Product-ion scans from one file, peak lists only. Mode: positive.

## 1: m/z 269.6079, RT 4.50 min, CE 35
238.092 / 24
242.096 / 22
246.100 / 4
247.107 / 14
252.088 / 4
253.079 / 6
260.087 / 12
261.094 / 100
262.098 / 6
267.092 / 4

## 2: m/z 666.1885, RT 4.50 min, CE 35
287.034 / 6
331.024 / 14
333.040 / 34
372.103 / 30
373.106 / 4
418.108 / 25
461.088 / 5
462.098 / 82
463.105 / 100
464.108 / 10

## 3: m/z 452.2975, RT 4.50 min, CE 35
154.086 / 25
197.128 / 16
215.139 / 55
306.202 / 31
385.244 / 99
386.248 / 17
421.771 / 36
428.287 / 45
443.292 / 100
443.792 / 43

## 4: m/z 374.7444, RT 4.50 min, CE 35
154.086 / 5
172.097 / 9
281.188 / 8
315.196 / 3
344.218 / 18
344.719 / 6
357.213 / 2
365.739 / 100
366.240 / 35
366.741 / 7

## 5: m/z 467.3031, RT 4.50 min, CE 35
154.086 / 21
331.234 / 22
342.202 / 100
384.753 / 25
400.250 / 71
422.297 / 36
433.265 / 70
458.298 / 56
458.791 / 46
459.289 / 21

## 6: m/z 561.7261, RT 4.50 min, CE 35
346.088 / 69
389.185 / 26
446.699 / 87
447.199 / 26
504.212 / 63
504.714 / 24
535.237 / 94
552.721 / 93
553.215 / 100
553.715 / 31

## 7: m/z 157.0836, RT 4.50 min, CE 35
84.081 / 32
100.076 / 31
112.076 / 5
112.100 / 17
112.112 / 17
112.976 / 16
115.964 / 9
127.123 / 6
128.094 / 20
130.065 / 100

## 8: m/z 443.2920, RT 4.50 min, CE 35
154.086 / 26
215.139 / 48
306.202 / 21
367.233 / 18
385.244 / 100
393.717 / 26
410.276 / 59
412.765 / 24
434.287 / 76
434.787 / 34

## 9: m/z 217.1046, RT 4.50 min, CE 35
120.081 / 19
126.091 / 14
171.055 / 13
172.075 / 48
172.097 / 76
173.071 / 10
189.102 / 100
198.112 / 40
200.071 / 11
200.128 / 12

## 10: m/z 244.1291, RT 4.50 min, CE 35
114.066 / 100
115.069 / 3
218.096 / 3
225.092 / 1
225.911 / 1
227.081 / 1

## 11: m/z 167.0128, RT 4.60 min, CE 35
84.960 / 47
102.970 / 3
120.081 / 72
121.084 / 9
125.986 / 100
142.967 / 14
143.997 / 45
148.112 / 8
149.060 / 4
162.007 / 5

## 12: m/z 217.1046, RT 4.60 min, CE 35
126.091 / 34
132.081 / 14
170.117 / 21
172.097 / 38
198.076 / 24
198.112 / 100
199.087 / 25
199.116 / 25
200.091 / 23
200.128 / 51

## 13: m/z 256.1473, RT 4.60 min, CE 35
86.096 / 19
132.102 / 5
223.155 / 2
224.139 / 6
233.144 / 100
234.124 / 2
234.147 / 2
243.134 / 10
247.142 / 32
251.150 / 6

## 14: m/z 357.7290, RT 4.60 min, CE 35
169.076 / 28
171.149 / 99
199.144 / 100
261.055 / 11
265.253 / 22
270.181 / 11
277.027 / 15
314.129 / 12
339.289 / 20
353.127 / 11

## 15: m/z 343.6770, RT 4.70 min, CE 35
185.092 / 56
213.087 / 35
286.163 / 100
292.163 / 29
296.147 / 19
305.153 / 40
326.158 / 63
326.660 / 19
327.113 / 46
334.672 / 46

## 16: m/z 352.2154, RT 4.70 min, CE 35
154.086 / 39
172.097 / 100
197.128 / 9
228.123 / 8
245.150 / 65
263.160 / 49
288.192 / 15
288.684 / 17
343.210 / 28
343.711 / 8

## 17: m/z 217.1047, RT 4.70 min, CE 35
144.081 / 71
145.076 / 82
157.076 / 45
170.079 / 43
171.055 / 82
171.092 / 49
173.071 / 100
198.112 / 73
206.011 / 87
208.006 / 94

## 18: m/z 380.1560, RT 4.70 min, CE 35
219.050 / 2
237.061 / 3
257.084 / 12
287.237 / 4
316.157 / 100
317.161 / 10
321.082 / 29
322.085 / 3

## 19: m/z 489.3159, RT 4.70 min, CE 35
154.086 / 20
197.128 / 17
215.139 / 61
306.202 / 58
385.245 / 100
386.248 / 18
458.790 / 16
476.308 / 64
480.310 / 42
480.812 / 18

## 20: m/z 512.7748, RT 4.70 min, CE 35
422.221 / 4
430.242 / 8
430.738 / 7
439.248 / 7
495.257 / 5
495.751 / 6
503.770 / 54
504.263 / 100
504.763 / 41
505.263 / 8

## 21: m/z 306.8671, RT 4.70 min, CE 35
154.086 / 71
172.097 / 100
215.139 / 59
221.139 / 30
230.144 / 42
258.843 / 36
283.861 / 40
294.860 / 38
297.186 / 30
300.864 / 35

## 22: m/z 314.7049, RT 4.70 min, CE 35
154.086 / 20
171.113 / 16
172.097 / 14
242.168 / 27
243.161 / 9
251.173 / 100
269.173 / 38
297.145 / 15
305.700 / 89
306.193 / 33

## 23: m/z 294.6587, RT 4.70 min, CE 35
132.102 / 54
145.061 / 38
173.056 / 68
212.067 / 37
237.145 / 41
277.216 / 100
277.967 / 87
283.104 / 33
286.155 / 60
288.203 / 78

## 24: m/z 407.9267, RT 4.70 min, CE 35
154.086 / 39
171.113 / 23
215.139 / 62
297.198 / 28
306.192 / 28
315.197 / 87
342.202 / 100
359.903 / 31
360.728 / 35
395.258 / 32

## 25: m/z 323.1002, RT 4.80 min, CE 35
192.080 / 100
247.077 / 53
263.154 / 47
277.096 / 19
282.006 / 12
294.924 / 13
304.085 / 24
305.089 / 64
306.093 / 20
323.099 / 23

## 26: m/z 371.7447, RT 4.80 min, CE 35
171.113 / 17
172.097 / 9
299.207 / 50
299.709 / 15
307.721 / 10
353.734 / 9
354.225 / 7
362.740 / 100
363.233 / 47
363.732 / 13

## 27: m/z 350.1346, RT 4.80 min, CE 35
147.076 / 8
263.103 / 79
272.108 / 11
277.099 / 11
284.108 / 12
286.105 / 84
328.124 / 100
333.107 / 7
341.129 / 18
342.123 / 80

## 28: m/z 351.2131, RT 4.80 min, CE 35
120.065 / 100
159.113 / 83
187.107 / 67
282.905 / 17
291.039 / 19
306.124 / 14
307.263 / 12
333.028 / 9
342.207 / 53
342.709 / 16

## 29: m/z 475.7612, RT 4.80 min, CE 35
159.111 / 9
187.107 / 7
249.060 / 6
382.710 / 15
402.234 / 16
402.736 / 6
416.232 / 14
466.755 / 100
467.257 / 40
467.758 / 6

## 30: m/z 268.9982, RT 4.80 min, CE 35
205.095 / 1
223.107 / 1
233.069 / 1
245.229 / 1
245.875 / 2
246.885 / 1
250.988 / 20
251.200 / 1
251.991 / 1
268.998 / 100

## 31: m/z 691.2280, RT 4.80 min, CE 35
208.100 / 2
226.032 / 4
237.102 / 3
243.059 / 2
269.074 / 12
295.090 / 2
312.116 / 100
313.119 / 12
488.148 / 81
489.151 / 13

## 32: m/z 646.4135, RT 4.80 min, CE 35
262.176 / 7
306.202 / 13
341.218 / 31
367.234 / 8
385.244 / 62
432.281 / 66
433.284 / 8
476.308 / 100
477.311 / 14
628.403 / 10

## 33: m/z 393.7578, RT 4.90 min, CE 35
154.086 / 38
172.097 / 29
197.128 / 16
215.139 / 53
299.700 / 44
342.202 / 26
363.231 / 26
384.753 / 97
385.247 / 100
385.746 / 27

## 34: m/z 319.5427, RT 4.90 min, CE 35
154.086 / 25
172.097 / 61
184.121 / 8
189.124 / 10
271.185 / 34
278.178 / 100
303.113 / 10
307.864 / 21
308.197 / 12
313.870 / 10

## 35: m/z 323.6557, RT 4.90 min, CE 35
147.076 / 52
258.108 / 29
263.006 / 15
276.119 / 51
279.132 / 22
297.132 / 19
299.118 / 11
305.247 / 13
306.134 / 95
315.153 / 100

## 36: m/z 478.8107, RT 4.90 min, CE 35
172.097 / 12
342.202 / 14
375.747 / 14
384.752 / 69
385.254 / 24
393.266 / 14
461.294 / 7
469.805 / 100
470.301 / 79
470.800 / 27

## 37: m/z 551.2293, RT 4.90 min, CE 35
217.082 / 25
280.129 / 29
452.185 / 23
478.229 / 51
501.208 / 33
501.541 / 30
539.222 / 26
539.551 / 100
539.885 / 70
540.218 / 27

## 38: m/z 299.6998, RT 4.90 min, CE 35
154.086 / 4
172.097 / 9
206.143 / 5
215.139 / 1
260.168 / 1
269.173 / 28
276.017 / 2
290.695 / 100
291.196 / 27
291.698 / 4

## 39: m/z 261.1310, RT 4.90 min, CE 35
135.002 / 10
197.060 / 36
217.105 / 18
219.898 / 10
233.107 / 11
237.908 / 49
242.104 / 12
243.043 / 14
243.101 / 100
255.919 / 12

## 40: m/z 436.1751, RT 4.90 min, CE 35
185.054 / 29
203.065 / 19
231.060 / 59
284.134 / 45
346.087 / 77
413.178 / 100
414.181 / 17
418.164 / 19
427.169 / 72
427.670 / 22

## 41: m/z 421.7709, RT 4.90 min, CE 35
154.086 / 40
172.097 / 13
197.129 / 27
215.139 / 100
306.202 / 94
314.705 / 18
327.712 / 13
391.245 / 21
412.766 / 59
413.266 / 23

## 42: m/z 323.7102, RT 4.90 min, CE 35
154.086 / 10
171.113 / 11
172.097 / 9
230.154 / 8
262.176 / 4
293.184 / 17
293.685 / 4
314.705 / 100
315.196 / 65
315.698 / 17

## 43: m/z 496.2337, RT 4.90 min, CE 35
201.122 / 25
423.695 / 54
424.197 / 24
437.693 / 100
438.194 / 38
438.720 / 35
446.698 / 61
447.199 / 24
487.227 / 56
487.722 / 46

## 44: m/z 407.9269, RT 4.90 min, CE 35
154.086 / 38
172.097 / 47
215.139 / 62
263.160 / 35
306.203 / 37
315.197 / 59
336.718 / 100
337.219 / 33
382.250 / 21
390.145 / 44

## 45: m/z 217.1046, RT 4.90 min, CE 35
111.044 / 11
126.091 / 18
129.055 / 11
155.987 / 41
173.997 / 100
174.103 / 21
198.113 / 50
199.977 / 19
200.128 / 29
203.023 / 12

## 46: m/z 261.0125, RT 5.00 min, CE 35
80.948 / 100
160.035 / 2
198.149 / 1
233.973 / 3
237.029 / 3
237.908 / 2
243.046 / 3
243.210 / 1
254.009 / 2
255.040 / 3

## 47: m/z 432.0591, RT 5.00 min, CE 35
409.898 / 1
414.048 / 2
432.058 / 100

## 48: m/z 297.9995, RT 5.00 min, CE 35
275.842 / 1
279.232 / 1
279.988 / 2
280.997 / 1
297.999 / 100

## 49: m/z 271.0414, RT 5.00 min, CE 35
90.977 / 62
135.003 / 4
225.036 / 100
226.040 / 4
227.051 / 3
243.046 / 7
247.870 / 4
253.002 / 9
256.099 / 3
261.057 / 7

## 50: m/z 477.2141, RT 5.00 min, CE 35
166.086 / 40
223.107 / 42
302.175 / 11
385.669 / 14
450.691 / 11
459.203 / 55
459.698 / 58
460.198 / 24
468.208 / 100
468.710 / 19

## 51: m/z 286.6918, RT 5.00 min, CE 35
154.086 / 19
171.113 / 7
172.097 / 46
184.121 / 39
193.135 / 18
248.154 / 4
256.166 / 100
269.173 / 90
270.176 / 5
278.180 / 86

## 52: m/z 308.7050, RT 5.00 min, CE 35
154.086 / 4
172.097 / 9
269.173 / 5
278.179 / 36
279.181 / 1
290.694 / 2
299.700 / 100
300.201 / 26
300.703 / 4

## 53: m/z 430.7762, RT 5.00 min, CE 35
154.086 / 29
197.128 / 15
215.139 / 45
306.202 / 21
332.920 / 13
342.202 / 100
343.206 / 15
410.276 / 25
421.771 / 38
422.267 / 20

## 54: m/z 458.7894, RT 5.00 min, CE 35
154.086 / 32
197.129 / 23
215.139 / 72
306.203 / 69
351.723 / 16
385.245 / 13
415.255 / 48
440.286 / 22
449.784 / 100
450.291 / 38

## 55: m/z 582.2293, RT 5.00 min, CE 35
175.090 / 40
203.085 / 46
318.111 / 46
447.154 / 64
518.191 / 64
542.541 / 38
566.227 / 46
566.562 / 36
570.221 / 100
570.555 / 60

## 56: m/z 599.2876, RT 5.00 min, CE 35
274.091 / 100
292.102 / 28
385.244 / 11
448.238 / 89
448.906 / 22
502.255 / 60
502.590 / 40
502.924 / 13
570.314 / 55
570.815 / 37

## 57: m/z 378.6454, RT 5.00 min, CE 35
266.958 / 2
292.115 / 5
315.117 / 3
339.114 / 5
348.119 / 12
356.134 / 21
357.135 / 3
361.126 / 12
370.132 / 100
371.134 / 4

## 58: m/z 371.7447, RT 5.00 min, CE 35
154.086 / 3
171.113 / 3
172.097 / 3
278.178 / 3
342.202 / 3
354.226 / 4
362.740 / 21
363.232 / 100
363.732 / 32
364.233 / 5

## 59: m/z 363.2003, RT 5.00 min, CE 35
172.096 / 6
235.152 / 6
269.173 / 8
290.694 / 13
291.195 / 3
345.189 / 100
346.193 / 8
354.226 / 13
354.720 / 7
363.200 / 4

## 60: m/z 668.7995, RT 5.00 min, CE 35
510.237 / 33
606.275 / 96
606.525 / 100
606.775 / 57
607.027 / 36
647.038 / 31
653.628 / 34
653.961 / 31
659.325 / 33
660.044 / 34
